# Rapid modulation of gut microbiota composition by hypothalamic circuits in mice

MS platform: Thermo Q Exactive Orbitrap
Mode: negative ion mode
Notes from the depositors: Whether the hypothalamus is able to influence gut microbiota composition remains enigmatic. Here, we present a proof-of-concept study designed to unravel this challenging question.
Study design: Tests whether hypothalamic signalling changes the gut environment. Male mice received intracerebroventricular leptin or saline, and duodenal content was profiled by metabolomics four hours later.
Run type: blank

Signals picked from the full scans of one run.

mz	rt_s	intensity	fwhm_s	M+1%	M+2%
183.032	30	2.1e5	42	-	-
98.026	33	2.2e5	55	-	-
112.995	43	1.9e5	26	-	-
112.973	43	1.1e5	23	-	-
138.908	52	1.6e5	23	-	-
131.036	56	1.2e5	23	-	-
325.862	59	1.4e5	13	-	-
254.775	62	2.1e5	19	-	-
262.853	62	1.9e5	16	-	-
115.005	62	1.8e5	13	-	-
244.986	62	1.2e5	16	-	-
514.283	65	1.2e5	19	-	-
68.014	65	1.0e5	16	-	-
69.009	69	1.6e5	52	-	-
282.841	69	1.6e5	308	-	-
122.001	69	1.1e5	19	-	-
175.982	72	2.1e5	13	-	-
138.021	72	1.9e5	26	-	-
195.906	72	1.6e5	32	-	-
63.993	75	2.1e5	23	-	-
168.982	75	2.0e5	32	-	-
125.902	75	7.4e4	32	-	-
114.020	78	1.3e5	26	-	-
180.925	82	2.0e5	29	-	-
112.993	82	1.4e5	26	-	-
142.930	85	2.1e5	13	-	-
118.926	85	2.1e5	23	-	-
133.015	85	1.9e5	308	-	-
378.984	85	1.3e5	16	-	-
99.927	85	1.2e5	29	-	-
132.901	85	1.1e5	23	-	-
74.247	85	9.3e4	16	-	-
98.940	85	8.4e4	42	-	-
137.919	85	8.2e4	32	-	-
127.053	85	8.1e4	29	-	-
172.843	88	2.2e5	13	-	-
269.838	88	2.1e5	29	-	-
165.032	88	1.4e5	39	-	-
137.026	88	9.8e4	39	-	-
268.005	91	2.1e5	16	-	-
84.010	91	1.8e5	16	-	-
224.828	94	1.3e5	32	-	-
278.968	94	6.3e4	19	-	-
136.993	94	5.6e4	48	-	-
160.836	98	1.8e5	36	-	-
130.876	98	4.7e4	16	-	-
162.835	101	1.9e5	26	-	-
137.037	101	1.8e5	13	-	-
122.977	101	9.0e4	81	-	-
162.785	101	3.4e4	36	-	-
220.853	104	1.8e5	327	-	-
63.957	104	5.7e4	278	-	-
84.944	104	5.5e4	23	-	-
170.885	104	5.1e4	16	-	-
153.032	104	5.0e4	16	-	-
117.057	104	3.9e4	29	-	-
115.005	107	1.9e5	16	-	-
187.872	107	1.0e5	149	-	-
115.041	107	7.1e4	269	-	-
129.938	107	6.3e4	343	-	-
221.837	107	6.3e4	107	-	-
135.021	107	6.1e4	71	-	-
312.908	107	5.6e4	262	-	-
119.909	107	4.9e4	65	-	-
110.026	107	4.8e4	16	-	-
162.833	111	2.0e5	61	-	-
163.898	111	6.0e4	32	-	-
166.909	111	5.2e4	19	-	-
130.994	114	1.5e5	200	-	-
220.846	114	1.4e5	110	-	-
284.838	114	1.2e5	55	-	-
222.850	114	1.1e5	94	-	-
139.874	114	7.7e4	29	-	-
144.944	114	6.7e4	65	-	-
235.865	114	5.0e4	19	-	-
125.001	114	4.8e4	19	-	-
108.937	114	4.2e4	23	-	-
189.078	114	3.6e4	16	-	-
274.891	114	3.5e4	19	-	-
217.850	117	1.6e5	262	-	-
240.856	117	1.4e5	100	-	-
299.919	117	1.1e5	253	-	-
246.057	117	1.0e5	288	-	-
254.826	117	7.6e4	91	-	-
233.936	117	6.5e4	45	-	-
189.871	117	6.5e4	146	-	-
62.985	117	6.4e4	36	-	-
64.456	117	5.5e4	269	-	-
286.912	117	5.3e4	23	-	-
139.016	117	4.9e4	42	-	-
159.973	117	4.6e4	32	-	-
174.866	120	1.1e5	42	-	-
178.958	120	4.9e4	61	-	-
211.931	120	4.4e4	19	-	-
98.957	120	4.4e4	19	-	-
231.943	123	9.9e4	45	-	-
87.973	123	5.1e4	13	-	-
186.873	123	5.1e4	61	-	-
112.017	123	5.0e4	71	-	-
192.856	123	4.8e4	35	-	-
106.042	123	4.2e4	23	-	-
99.010	123	4.1e4	23	-	-
157.932	127	1.3e5	265	-	-
90.982	127	6.3e4	26	-	-
136.053	127	6.2e4	142	-	-
229.875	127	6.0e4	65	-	-
148.971	127	5.2e4	39	-	-
92.921	127	4.8e4	32	-	-
173.010	127	4.6e4	29	-	-
160.898	130	7.1e4	74	-	-
128.012	130	6.5e4	35	-	-
180.974	130	6.4e4	55	-	-
210.843	130	6.0e4	71	-	-
164.906	130	4.5e4	29	-	-
173.987	133	5.9e4	13	-	-
176.844	133	5.6e4	19	-	-
174.888	136	7.0e4	32	-	-
116.922	136	6.2e4	39	-	-
275.880	136	6.0e4	39	-	-
98.973	136	5.9e4	19	-	-
188.859	136	4.5e4	58	-	-
132.901	136	3.9e4	39	-	-
329.923	140	1.0e5	123	-	-
219.840	140	8.4e4	39	-	-
298.822	140	4.7e4	42	-	-
177.845	140	3.3e4	23	-	-
172.942	143	8.7e4	32	-	-
139.904	143	6.3e4	35	-	-
168.990	143	6.2e4	61	-	-
139.874	143	5.3e4	45	-	-
168.876	143	4.3e4	58	-	-
188.943	143	4.1e4	23	-	-
71.014	143	3.6e4	29	-	-
257.805	146	1.1e5	36	-	-
231.944	146	9.3e4	35	-	-
145.996	146	8.3e4	275	-	-
112.955	146	7.6e4	168	-	-
113.026	146	5.0e4	39	-	-
160.788	146	4.3e4	42	-	-
160.837	149	1.9e5	139	-	-
255.808	149	1.1e5	45	-	-
119.036	149	7.0e4	103	-	-
187.894	149	6.2e4	26	-	-
133.997	149	5.0e4	16	-	-
121.031	149	4.1e4	45	-	-
166.862	149	4.0e4	39	-	-
112.005	149	3.8e4	35	-	-
226.979	153	1.5e5	272	-	-
96.970	153	6.1e4	214	-	-
108.937	153	6.1e4	32	-	-
198.955	153	4.6e4	45	-	-
217.875	153	4.4e4	42	-	-
162.834	156	1.6e5	68	-	-
138.032	156	9.3e4	84	-	-
232.764	156	8.3e4	29	-	-
212.980	156	7.2e4	339	-	-
160.898	156	6.2e4	29	-	-
174.957	156	6.1e4	71	-	-
208.974	156	6.1e4	65	-	-
193.880	156	6.1e4	26	-	-
286.912	156	5.2e4	126	-	-
85.005	156	4.7e4	123	-	-
252.942	156	4.6e4	49	-	-
189.078	156	4.4e4	32	-	-
84.944	156	4.4e4	23	-	-
326.188	156	4.1e4	68	-	-
150.888	159	1.9e5	116	-	-
165.907	159	1.8e5	77	-	-
332.916	159	1.6e5	110	-	-
98.908	159	9.3e4	84	-	-
226.802	159	9.1e4	35	-	-
233.936	159	7.4e4	288	-	-
112.956	159	6.4e4	23	-	-
166.909	159	6.2e4	29	-	-
224.804	159	6.0e4	110	-	-
167.904	159	4.2e4	29	-	-
127.053	159	3.7e4	23	-	-
248.054	159	3.2e4	32	-	-
184.876	162	1.1e5	272	-	-
183.009	162	4.8e4	26	-	-
230.882	162	4.0e4	23	-	-
98.957	162	3.8e4	39	-	-
154.933	162	3.1e4	16	-	-
90.981	165	9.3e4	49	-	-
189.042	165	6.8e4	123	-	-
228.902	165	6.5e4	104	-	-
274.890	165	4.4e4	35	-	-
140.977	165	4.4e4	26	-	-
309.174	165	3.8e4	23	-	-
154.920	169	1.9e5	285	-	-
196.878	169	1.6e5	278	-	-
200.951	169	4.0e4	32	-	-
136.993	169	3.6e4	26	-	-
96.923	172	1.4e5	74	-	-
255.836	172	1.3e5	262	-	-
61.990	172	6.9e4	26	-	-
142.974	172	5.2e4	42	-	-
152.000	172	4.9e4	32	-	-
212.965	172	4.6e4	23	-	-
122.026	172	4.0e4	39	-	-
175.062	175	5.5e4	61	-	-
176.844	175	5.3e4	42	-	-
183.057	178	8.3e4	65	-	-
174.830	178	7.2e4	197	-	-
186.935	178	7.1e4	233	-	-
140.011	178	6.4e4	272	-	-
273.020	178	5.0e4	29	-	-
229.916	182	1.0e5	103	-	-
106.006	182	5.3e4	169	-	-
212.912	185	8.3e4	230	-	-
187.873	185	6.5e4	62	-	-
237.861	185	5.2e4	39	-	-
179.982	185	4.6e4	88	-	-
166.909	185	4.2e4	104	-	-
175.003	188	1.4e5	337	-	-
255.833	188	1.3e5	233	-	-
162.849	188	1.2e5	71	-	-
189.078	188	7.6e4	182	-	-
173.927	188	6.8e4	240	-	-
182.972	188	5.6e4	13	-	-
163.016	188	5.1e4	49	-	-
84.939	188	4.7e4	16	-	-
249.942	188	4.1e4	32	-	-
388.878	188	3.9e4	20	-	-
219.841	191	7.4e4	58	-	-
91.028	191	6.0e4	32	-	-
249.923	191	5.8e4	71	-	-
113.026	191	4.2e4	32	-	-
192.856	191	3.7e4	29	-	-
112.983	195	2.1e5	52	-	-
164.048	195	7.9e4	185	-	-
111.021	195	5.3e4	29	-	-
230.767	195	4.0e4	29	-	-
166.837	198	6.6e4	39	-	-
236.954	198	4.7e4	32	-	-
84.944	198	4.6e4	81	-	-
217.866	198	4.5e4	104	-	-
146.037	198	3.6e4	39	-	-
198.851	201	5.7e4	143	-	-
91.012	201	3.0e4	13	-	-
241.899	204	2.0e5	19	-	-
245.895	204	2.0e5	19	-	-
231.944	204	2.0e5	19	-	-
194.856	204	1.7e5	136	-	-
129.021	204	1.2e5	142	-	-
187.853	204	7.7e4	52	-	-
273.076	204	7.4e4	298	-	-
266.915	204	6.4e4	19	-	-
206.922	204	6.0e4	107	-	-
137.893	204	4.6e4	26	-	-
218.877	208	1.8e5	214	-	-
175.982	208	1.5e5	220	-	-
196.854	208	1.4e5	149	-	-
148.971	208	7.0e4	26	-	-
220.874	208	6.6e4	265	-	-
197.912	208	5.5e4	39	-	-
178.958	208	4.8e4	55	-	-
118.994	211	6.3e4	175	-	-
232.925	211	4.2e4	45	-	-
156.867	211	4.1e4	55	-	-
140.987	214	2.1e5	33	-	-
162.032	214	5.5e4	185	-	-
175.026	214	5.0e4	68	-	-
151.016	214	4.9e4	58	-	-
252.942	214	4.8e4	23	-	-
120.022	214	4.1e4	29	-	-
276.932	217	7.2e4	165	-	-
339.927	217	6.7e4	45	-	-
174.957	217	5.0e4	19	-	-
197.886	217	3.9e4	71	-	-
166.055	224	7.4e4	262	-	-
301.816	224	5.3e4	146	-	-
211.932	224	5.3e4	68	-	-
162.895	224	5.2e4	36	-	-
292.865	224	5.0e4	45	-	-
202.930	224	4.8e4	42	-	-
273.020	224	3.6e4	20	-	-
357.938	227	1.3e5	49	-	-
236.848	227	7.9e4	136	-	-
213.853	227	7.4e4	227	-	-
174.888	227	7.1e4	130	-	-
200.951	227	4.7e4	42	-	-
193.908	227	4.6e4	20	-	-
154.967	227	4.6e4	32	-	-
249.942	227	4.0e4	42	-	-
174.935	227	3.8e4	42	-	-
70.946	230	1.4e5	269	-	-
233.854	230	8.8e4	253	-	-
106.042	230	7.8e4	71	-	-
168.990	230	5.7e4	45	-	-
159.032	230	5.4e4	81	-	-
155.047	230	5.2e4	139	-	-
175.062	230	5.1e4	104	-	-
134.037	230	5.0e4	19	-	-
209.949	230	4.6e4	45	-	-
232.764	230	4.1e4	16	-	-
191.930	230	3.6e4	29	-	-
90.981	234	1.0e5	214	-	-
154.870	234	7.1e4	240	-	-
137.988	234	5.6e4	23	-	-
101.982	234	4.7e4	52	-	-
137.893	234	4.4e4	26	-	-
203.057	234	3.5e4	29	-	-
108.937	243	7.7e4	97	-	-
111.021	243	5.5e4	133	-	-
208.846	243	5.0e4	26	-	-
316.910	243	3.6e4	19	-	-
156.917	246	8.2e4	217	-	-
163.898	246	6.3e4	104	-	-
126.032	246	4.1e4	19	-	-
178.027	246	3.9e4	29	-	-
177.914	250	7.0e4	249	-	-
163.016	250	5.9e4	39	-	-
262.883	250	3.8e4	29	-	-
98.957	250	3.7e4	55	-	-
90.995	250	3.2e4	19	-	-
173.966	253	1.1e5	249	-	-
132.925	253	9.1e4	100	-	-
112.994	253	5.8e4	91	-	-
217.875	253	4.7e4	62	-	-
139.904	253	3.9e4	16	-	-
274.891	253	3.9e4	26	-	-
192.912	256	7.9e4	230	-	-
163.027	256	3.9e4	45	-	-
112.979	256	3.8e4	36	-	-
160.854	256	3.2e4	39	-	-
154.016	259	6.1e4	168	-	-
237.861	259	5.3e4	143	-	-
224.804	259	4.6e4	23	-	-
145.928	259	4.0e4	62	-	-
112.983	263	1.8e5	49	-	-
215.851	263	6.4e4	94	-	-
170.885	263	3.5e4	42	-	-
152.885	266	1.7e5	149	-	-
259.822	266	1.6e5	45	-	-
118.928	266	1.2e5	230	-	-
201.907	266	1.2e5	165	-	-
182.872	266	6.7e4	249	-	-
154.882	266	6.0e4	269	-	-
186.873	266	5.4e4	55	-	-
298.986	266	4.9e4	75	-	-
200.955	266	4.6e4	23	-	-
252.942	266	4.1e4	45	-	-
217.866	266	4.0e4	26	-	-
201.835	266	3.6e4	52	-	-
143.869	266	3.6e4	55	-	-
193.855	269	1.1e5	139	-	-
102.933	269	5.6e4	62	-	-
178.905	272	9.9e4	255	-	-
149.047	272	7.2e4	272	-	-
139.016	272	6.5e4	256	-	-
254.826	272	6.1e4	139	-	-
196.904	276	6.1e4	114	-	-
61.990	276	6.0e4	49	-	-
222.903	276	5.9e4	49	-	-
312.172	276	5.3e4	49	-	-
179.982	276	4.9e4	68	-	-
195.906	279	1.9e5	224	-	-
216.881	279	1.7e5	104	-	-
245.947	279	1.3e5	139	-	-
222.843	279	9.2e4	117	-	-
116.908	279	7.0e4	175	-	-
249.923	279	3.7e4	49	-	-
179.904	282	1.4e5	249	-	-
223.901	282	1.4e5	246	-	-
91.027	282	1.1e5	84	-	-
174.042	282	1.1e5	71	-	-
266.851	282	1.0e5	162	-	-
157.864	282	6.6e4	198	-	-
162.895	282	5.0e4	42	-	-
274.890	282	4.2e4	19	-	-
98.957	282	4.1e4	19	-	-
112.983	285	1.8e5	26	-	-
171.912	285	1.4e5	282	-	-
211.886	285	1.3e5	143	-	-
216.854	285	1.3e5	194	-	-
147.031	285	1.3e5	230	-	-
257.833	285	1.2e5	249	-	-
182.975	285	1.0e5	45	-	-
337.794	285	9.1e4	120	-	-
166.837	285	8.7e4	71	-	-
61.990	285	7.0e4	68	-	-
235.865	285	6.1e4	185	-	-
309.174	285	5.5e4	58	-	-
101.982	285	5.5e4	84	-	-
248.054	285	4.7e4	29	-	-
123.021	285	3.9e4	39	-	-
161.915	289	1.7e5	178	-	-
171.948	289	1.3e5	272	-	-
156.006	289	1.2e5	201	-	-
106.042	289	8.1e4	29	-	-
136.053	289	5.9e4	88	-	-
121.031	289	4.2e4	29	-	-
160.838	292	1.2e5	45	-	-
158.011	292	7.5e4	278	-	-
210.843	292	7.0e4	123	-	-
229.013	292	6.7e4	68	-	-
198.875	292	6.7e4	243	-	-
160.898	292	6.2e4	88	-	-
168.990	292	6.0e4	52	-	-
